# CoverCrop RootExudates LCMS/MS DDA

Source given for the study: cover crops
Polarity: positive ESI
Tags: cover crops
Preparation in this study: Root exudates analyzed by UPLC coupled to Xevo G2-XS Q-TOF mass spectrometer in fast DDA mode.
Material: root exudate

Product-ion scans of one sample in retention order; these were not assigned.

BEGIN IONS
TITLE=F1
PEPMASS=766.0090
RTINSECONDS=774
766.011 100
615.191 19
625.517 17
136.090 12
725.410 8
307.173 7
429.960 6
712.481 6
311.117 5
684.993 5
750.826 5
751.566 5
480.796 5
748.702 5
152.064 5
END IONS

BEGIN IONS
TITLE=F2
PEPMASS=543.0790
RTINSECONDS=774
371.140 100
525.452 85
160.985 58
441.282 58
497.763 56
372.180 34
85.105 30
513.367 30
527.364 30
159.031 29
415.289 29
447.249 29
176.090 28
495.430 28
291.861 27
359.131 27
315.192 25
158.080 23
END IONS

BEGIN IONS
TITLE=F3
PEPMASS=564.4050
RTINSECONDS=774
454.867 100
198.080 98
363.241 93
417.038 80
366.247 73
522.379 73
425.025 68
334.067 66
336.367 63
292.729 61
382.978 61
441.786 61
528.413 61
163.889 59
193.120 54
202.047 49
524.394 49
365.295 46
END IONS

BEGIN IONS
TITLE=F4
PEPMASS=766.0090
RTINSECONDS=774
766.019 100
678.447 12
597.462 4
223.137 4
56.024 3
139.074 3
237.034 3
513.741 3
96.930 3
452.349 3
598.326 3
704.447 3
END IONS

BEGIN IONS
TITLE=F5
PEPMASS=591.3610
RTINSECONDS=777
591.360 100
551.352 87
475.272 49
266.133 42
184.126 32
335.125 29
309.135 28
331.183 28
391.352 28
545.382 28
370.330 27
465.341 27
175.037 25
289.260 25
541.845 25
END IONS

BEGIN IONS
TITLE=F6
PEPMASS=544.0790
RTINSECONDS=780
464.389 100
87.043 98
133.988 64
231.068 62
526.454 55
424.931 52
64.983 48
125.132 48
422.948 48
526.357 45
162.061 43
241.252 43
392.351 43
503.303 43
END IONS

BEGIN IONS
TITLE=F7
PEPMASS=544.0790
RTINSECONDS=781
317.218 100
427.225 90
291.302 86
526.278 83
133.088 76
206.110 62
361.203 62
462.304 62
END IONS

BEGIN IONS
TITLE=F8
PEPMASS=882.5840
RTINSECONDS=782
882.579 100
225.171 17
592.024 13
118.091 11
289.032 9
284.202 9
467.798 9
END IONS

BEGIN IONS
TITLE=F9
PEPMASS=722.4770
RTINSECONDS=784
722.485 100
338.254 10
405.037 9
677.462 8
677.394 7
175.130 6
640.982 6
447.333 6
520.361 6
535.377 6
405.219 6
411.213 6
90.089 5
215.142 5
END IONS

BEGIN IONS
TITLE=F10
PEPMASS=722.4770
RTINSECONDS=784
722.487 100
704.717 12
184.081 10
450.373 9
475.751 9
215.128 7
292.189 6
445.269 6
550.209 6
188.097 6
551.341 6
701.908 6
327.830 5
713.536 5
156.103 5
134.103 4
453.255 4
648.443 4
END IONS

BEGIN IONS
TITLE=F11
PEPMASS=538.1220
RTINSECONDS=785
281.056 100
223.062 61
282.048 23
147.067 21
223.081 19
224.063 17
207.035 17
297.082 11
402.000 8
503.125 8
510.348 8
406.817 8
222.999 7
423.402 7
476.370 7
224.074 6
432.440 6
516.397 6
END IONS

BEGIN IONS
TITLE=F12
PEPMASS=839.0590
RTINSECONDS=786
839.071 100
488.275 6
803.323 6
507.361 5
549.349 5
559.779 4
711.407 4
493.845 4
766.457 4
645.397 4
565.785 4
821.829 4
115.072 3
315.215 3
END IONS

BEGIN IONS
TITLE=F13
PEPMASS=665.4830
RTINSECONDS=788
452.288 100
639.402 78
366.301 54
542.922 54
545.447 54
625.442 54
157.120 46
409.268 46
468.033 42
607.343 40
609.332 40
510.306 38
554.334 38
END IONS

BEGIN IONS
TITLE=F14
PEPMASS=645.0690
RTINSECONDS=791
532.451 100
133.105 76
508.538 74
459.274 60
177.117 48
491.338 48
531.302 48
371.658 46
221.106 42
546.263 42
603.413 42
457.245 40
361.290 38
426.253 36
490.234 36
587.174 36
END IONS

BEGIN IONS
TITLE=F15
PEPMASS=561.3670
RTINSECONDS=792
252.129 100
186.126 92
517.356 41
554.177 39
62.978 33
362.075 33
439.801 33
444.302 33
300.343 31
415.274 31
431.351 31
493.238 31
224.197 28
END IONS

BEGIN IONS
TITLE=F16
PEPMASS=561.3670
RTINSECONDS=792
441.231 100
104.139 97
190.924 90
545.428 79
259.099 76
285.217 76
137.130 72
437.964 72
438.935 72
520.403 72
204.077 62
263.977 62
431.257 62
439.814 62
551.758 62
END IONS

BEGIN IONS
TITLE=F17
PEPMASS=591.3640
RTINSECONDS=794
510.968 100
173.101 76
227.186 73
531.408 73
545.384 61
326.112 56
532.203 51
257.239 49
264.051 49
500.248 49
131.079 46
342.210 46
573.329 46
201.163 44
334.238 44
339.895 44
399.227 44
511.389 44
END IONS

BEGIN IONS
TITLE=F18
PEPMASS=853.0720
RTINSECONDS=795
853.068 100
371.106 15
224.061 12
393.122 11
833.622 8
670.325 7
337.203 6
766.911 6
235.121 6
297.095 6
281.047 5
354.893 5
397.210 5
419.317 5
446.118 5
667.432 5
806.625 5
END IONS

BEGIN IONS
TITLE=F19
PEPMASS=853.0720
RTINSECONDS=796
853.084 100
129.107 6
792.944 6
346.022 5
603.568 4
796.983 4
519.347 4
END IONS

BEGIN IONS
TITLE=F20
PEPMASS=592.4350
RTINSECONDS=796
309.329 100
310.311 72
310.299 49
275.162 23
327.333 23
310.328 19
327.364 16
551.457 16
575.465 16
127.079 15
556.360 14
575.576 14
285.254 14
252.192 13
281.207 13
281.308 12
499.110 12
582.155 12
END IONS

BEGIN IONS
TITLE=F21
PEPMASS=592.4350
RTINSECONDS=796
309.325 100
310.304 92
327.342 68
194.090 58
536.450 34
291.925 32
327.326 32
546.303 28
327.363 27
282.286 26
570.366 26
288.224 25
421.193 20
557.879 20
310.289 19
551.048 19
194.150 18
212.091 18
END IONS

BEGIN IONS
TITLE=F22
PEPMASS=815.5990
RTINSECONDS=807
415.320 100
397.314 51
398.320 25
327.263 20
416.332 13
139.999 11
561.436 11
85.029 10
327.249 10
516.325 9
402.302 8
655.426 8
600.502 7
145.054 6
491.121 6
182.056 6
340.077 6
453.291 6
END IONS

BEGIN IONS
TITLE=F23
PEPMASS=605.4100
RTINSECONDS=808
605.412 100
414.093 9
256.300 7
491.315 7
227.127 6
437.234 6
452.174 6
330.256 5
190.127 5
319.085 5
235.129 5
475.215 5
578.567 5
END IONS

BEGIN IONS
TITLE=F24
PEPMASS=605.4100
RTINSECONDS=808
605.411 100
292.248 6
437.229 5
108.086 5
197.087 5
521.329 4
569.477 4
565.023 4
278.256 4
380.212 4
368.346 4
566.365 4
186.106 3
415.181 3
89.060 3
281.006 3
463.299 3
559.417 3
END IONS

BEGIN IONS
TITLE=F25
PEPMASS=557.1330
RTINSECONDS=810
557.128 100
124.088 49
358.072 33
117.068 32
279.079 32
483.417 32
109.104 29
189.095 27
279.093 27
135.113 25
132.082 23
159.123 23
446.234 23
497.783 23
539.438 23
END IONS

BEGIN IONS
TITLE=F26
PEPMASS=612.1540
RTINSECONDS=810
281.052 100
356.081 36
355.067 26
297.079 22
223.067 15
282.048 14
355.089 13
210.258 12
224.064 8
223.056 7
127.078 7
388.199 6
295.165 4
207.035 4
199.115 4
251.191 4
283.155 4
298.097 4
END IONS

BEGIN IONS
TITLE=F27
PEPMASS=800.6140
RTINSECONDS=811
219.179 100
219.170 33
757.022 13
242.088 8
546.500 7
527.357 7
616.344 6
635.388 5
244.148 5
704.260 5
720.555 5
327.250 4
741.600 4
END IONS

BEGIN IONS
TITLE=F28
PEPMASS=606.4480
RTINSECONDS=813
579.361 100
495.265 62
325.184 50
240.259 47
87.044 40
213.124 36
161.131 33
207.142 33
147.115 31
418.354 31
END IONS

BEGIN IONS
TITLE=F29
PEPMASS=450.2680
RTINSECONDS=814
352.325 100
353.341 13
141.099 9
133.092 8
100.040 8
359.362 6
279.162 6
191.147 6
135.114 5
321.172 5
409.342 5
410.344 5
END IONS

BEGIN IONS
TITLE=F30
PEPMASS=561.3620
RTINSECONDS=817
195.134 100
380.321 72
252.992 70
243.119 65
167.085 48
263.097 46
276.156 43
253.187 41
END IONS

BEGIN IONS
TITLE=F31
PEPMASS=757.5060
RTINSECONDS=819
757.509 100
367.242 15
281.144 12
580.550 12
716.516 11
463.242 11
219.264 10
740.380 10
199.098 9
484.375 8
END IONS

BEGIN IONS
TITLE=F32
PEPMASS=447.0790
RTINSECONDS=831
149.024 100
343.014 24
341.028 17
343.033 16
341.017 13
147.071 12
283.043 10
150.028 9
153.134 9
344.008 8
326.982 8
123.118 7
207.033 7
147.064 7
149.059 5
223.073 5
223.061 5
237.195 5
END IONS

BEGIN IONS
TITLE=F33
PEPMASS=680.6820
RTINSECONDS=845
662.678 100
663.684 92
312.324 14
680.686 13
294.311 12
662.718 12
312.336 8
368.381 8
331.340 7
127.071 7
432.283 7
645.685 6
529.169 5
340.362 5
295.311 5
282.323 4
330.341 4
369.394 4
END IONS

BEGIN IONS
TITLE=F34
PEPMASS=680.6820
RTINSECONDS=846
662.685 100
663.705 40
663.674 35
330.344 17
368.396 16
313.324 12
121.109 11
312.338 11
81.071 10
284.302 9
645.678 8
313.338 7
123.044 7
368.375 7
622.425 7
662.652 6
323.120 6
382.665 6
END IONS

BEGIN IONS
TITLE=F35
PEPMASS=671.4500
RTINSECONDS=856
671.454 100
244.172 53
459.291 51
394.330 49
271.112 47
344.002 47
459.273 47
619.405 47
149.067 45
472.302 42
555.358 42
441.257 38
408.083 36
509.452 36
337.200 34
340.232 34
447.289 34
645.407 34
END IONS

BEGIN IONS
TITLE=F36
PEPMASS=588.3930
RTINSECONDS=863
507.955 100
95.091 80
239.064 78
99.080 62
409.765 53
560.389 53
462.361 47
342.214 44
161.095 42
372.239 40
447.286 40
END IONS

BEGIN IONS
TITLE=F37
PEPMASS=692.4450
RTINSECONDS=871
279.046 100
264.184 73
537.421 56
233.178 51
649.449 51
283.184 46
363.842 46
395.298 46
437.176 44
567.944 44
676.822 44
END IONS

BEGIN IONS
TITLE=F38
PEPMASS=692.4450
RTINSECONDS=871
175.130 100
278.286 96
675.708 54
652.477 50
482.972 48
499.140 46
379.322 40
433.321 40
656.020 40
674.687 40
150.825 36
310.309 36
642.071 36
END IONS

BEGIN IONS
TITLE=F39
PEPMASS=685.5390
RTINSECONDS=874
224.093 100
431.086 87
185.115 71
139.149 68
333.250 68
503.323 68
663.442 68
279.091 65
355.084 65
523.472 65
641.342 65
670.932 65
381.222 58
429.085 58
END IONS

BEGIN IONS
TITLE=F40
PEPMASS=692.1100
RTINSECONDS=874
692.114 100
336.215 23
675.472 21
651.519 15
656.545 15
539.096 13
END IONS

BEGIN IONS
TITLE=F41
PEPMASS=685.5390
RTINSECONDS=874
612.469 100
604.958 52
351.218 48
357.083 46
402.241 46
430.080 44
467.289 44
563.386 44
625.987 44
306.255 39
355.064 39
342.034 37
380.248 37
429.275 37
555.372 37
618.712 37
356.075 35
388.248 33
END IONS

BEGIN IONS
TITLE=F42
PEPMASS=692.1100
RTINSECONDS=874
692.116 100
524.488 21
630.971 21
261.210 18
482.410 15
629.463 15
296.132 14
250.895 12
321.171 12
373.093 11
END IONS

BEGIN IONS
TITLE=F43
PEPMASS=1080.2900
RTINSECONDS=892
890.343 100
500.722 80
822.033 73
504.224 63
END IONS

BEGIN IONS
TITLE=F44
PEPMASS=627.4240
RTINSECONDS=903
587.475 100
438.309 76
177.119 68
467.311 66
496.329 56
543.255 51
133.085 46
351.718 46
609.482 44
END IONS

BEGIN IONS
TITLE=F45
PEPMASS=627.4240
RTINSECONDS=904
81.032 100
328.991 39
406.015 37
596.168 37
177.115 34
323.138 34
467.799 34
617.206 34
587.559 31
END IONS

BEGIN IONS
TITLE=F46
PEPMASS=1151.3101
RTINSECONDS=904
128.093 100
699.866 81
300.080 69
371.092 67
373.085 58
225.063 56
END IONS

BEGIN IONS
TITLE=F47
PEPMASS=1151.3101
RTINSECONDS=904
918.597 100
1151.326 90
503.112 41
800.225 33
754.231 27
1066.861 26
448.129 25
END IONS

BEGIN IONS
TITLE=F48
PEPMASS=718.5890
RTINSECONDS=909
519.399 100
700.715 44
590.364 38
426.438 34
301.092 30
565.058 30
253.133 28
529.559 28
302.209 27
245.979 24
306.307 24
285.142 22
304.206 22
305.132 22
END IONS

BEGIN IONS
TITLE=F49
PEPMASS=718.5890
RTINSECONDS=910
692.554 100
617.472 75
689.438 75
554.387 72
559.476 69
485.218 66
385.154 63
301.072 59
165.130 56
275.190 56
636.952 56
END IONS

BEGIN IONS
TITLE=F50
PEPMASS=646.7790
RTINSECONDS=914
592.900 100
349.106 67
583.898 67
579.840 54
410.278 52
522.808 42
564.996 38
593.100 38
606.370 38
612.519 38
619.326 38
END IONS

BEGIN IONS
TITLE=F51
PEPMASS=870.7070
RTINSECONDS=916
870.714 100
697.389 6
441.290 5
430.096 4
824.560 4
834.523 4
END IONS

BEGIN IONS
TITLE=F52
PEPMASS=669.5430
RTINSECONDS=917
669.541 100
435.152 20
440.885 13
382.375 12
388.951 11
284.265 10
348.980 10
441.283 9
656.795 9
END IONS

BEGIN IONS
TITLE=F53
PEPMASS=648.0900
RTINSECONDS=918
648.100 100
622.440 9
351.292 7
139.073 6
565.329 5
362.256 5
369.306 5
311.150 4
606.974 4
566.955 4
598.114 4
431.302 4
621.401 4
474.784 4
END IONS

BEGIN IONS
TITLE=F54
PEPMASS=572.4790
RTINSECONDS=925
369.033 100
537.002 81
527.344 78
243.023 74
460.971 74
488.345 74
END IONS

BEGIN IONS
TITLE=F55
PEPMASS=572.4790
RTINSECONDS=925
382.168 100
324.127 92
373.216 92
231.093 69
257.958 69
372.695 69
423.981 69
END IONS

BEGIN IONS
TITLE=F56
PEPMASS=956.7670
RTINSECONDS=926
956.770 100
416.308 9
514.550 8
930.643 7
934.638 7
297.268 6
719.090 5
482.228 5
523.266 5
564.367 5
894.936 5
END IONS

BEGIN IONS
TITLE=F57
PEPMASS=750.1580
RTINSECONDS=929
750.152 100
663.454 58
668.460 52
708.954 49
663.477 38
291.081 27
370.807 27
429.287 27
304.130 26
574.386 26
731.719 23
430.089 22
END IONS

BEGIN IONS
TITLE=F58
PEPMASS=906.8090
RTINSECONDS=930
429.086 100
429.102 58
906.799 41
295.106 40
430.113 34
645.491 28
283.049 27
356.078 27
505.130 20
801.267 20
140.068 19
147.063 19
245.113 19
355.083 19
625.224 19
885.601 19
249.260 18
221.083 17
END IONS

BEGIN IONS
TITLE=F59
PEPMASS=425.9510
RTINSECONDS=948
384.951 100
385.966 15
385.943 13
183.086 6
217.160 6
381.300 6
329.138 6
315.155 5
END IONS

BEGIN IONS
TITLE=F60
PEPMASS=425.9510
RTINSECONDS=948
384.949 100
384.966 21
385.949 8
80.945 6
317.984 5
385.993 5
385.965 5
END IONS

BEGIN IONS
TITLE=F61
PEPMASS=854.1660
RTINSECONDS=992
854.176 100
447.907 27
546.069 24
515.872 16
769.016 15
472.968 14
515.906 14
430.923 9
362.933 9
498.898 9
158.967 9
744.228 8
378.900 8
604.022 8
446.979 8
833.212 7
651.863 7
433.045 6
END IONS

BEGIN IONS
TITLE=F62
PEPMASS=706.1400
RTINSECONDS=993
706.136 100
304.898 22
441.894 18
335.053 18
392.968 16
306.898 15
478.805 14
434.837 13
254.880 11
365.932 11
428.865 11
486.867 11
641.400 11
244.928 10
318.938 10
503.856 10
684.479 10
226.956 10
END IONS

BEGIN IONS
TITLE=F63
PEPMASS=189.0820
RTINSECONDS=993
106.065 100
149.067 57
149.076 56
107.061 55
148.093 22
157.059 22
173.089 21
103.058 20
130.072 20
148.085 19
175.117 19
67.046 18
108.048 18
142.070 18
146.091 17
147.090 17
176.138 17
109.074 16
END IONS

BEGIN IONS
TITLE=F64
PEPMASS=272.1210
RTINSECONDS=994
230.141 100
172.934 25
231.140 24
148.093 20
149.076 19
93.980 18
213.115 18
189.110 17
189.122 14
138.966 13
148.085 13
231.114 11
190.109 10
189.131 10
193.854 8
186.918 8
148.947 8
231.124 7
END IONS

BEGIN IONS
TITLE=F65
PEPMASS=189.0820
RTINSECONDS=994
172.089 100
106.064 84
148.094 79
113.967 58
104.956 57
145.977 51
72.942 40
147.090 34
103.006 33
149.067 33
105.062 29
175.093 29
122.087 28
159.091 28
117.071 27
102.964 26
106.019 25
149.079 25
END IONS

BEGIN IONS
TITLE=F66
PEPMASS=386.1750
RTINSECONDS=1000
305.894 100
305.882 29
253.865 20
267.843 12
291.321 11
264.861 10
302.017 9
258.825 8
280.829 8
262.872 8
304.057 8
284.863 7
303.836 7
214.882 6
287.850 6
328.885 6
105.072 6
231.828 6
END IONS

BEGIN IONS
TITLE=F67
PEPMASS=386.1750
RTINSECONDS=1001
305.892 100
284.313 21
215.880 14
254.139 13
286.883 12
281.827 10
282.870 9
258.804 7
344.817 7
302.823 7
299.800 7
231.861 6
262.796 6
266.813 6
267.847 6
303.818 6
264.863 6
104.008 5
END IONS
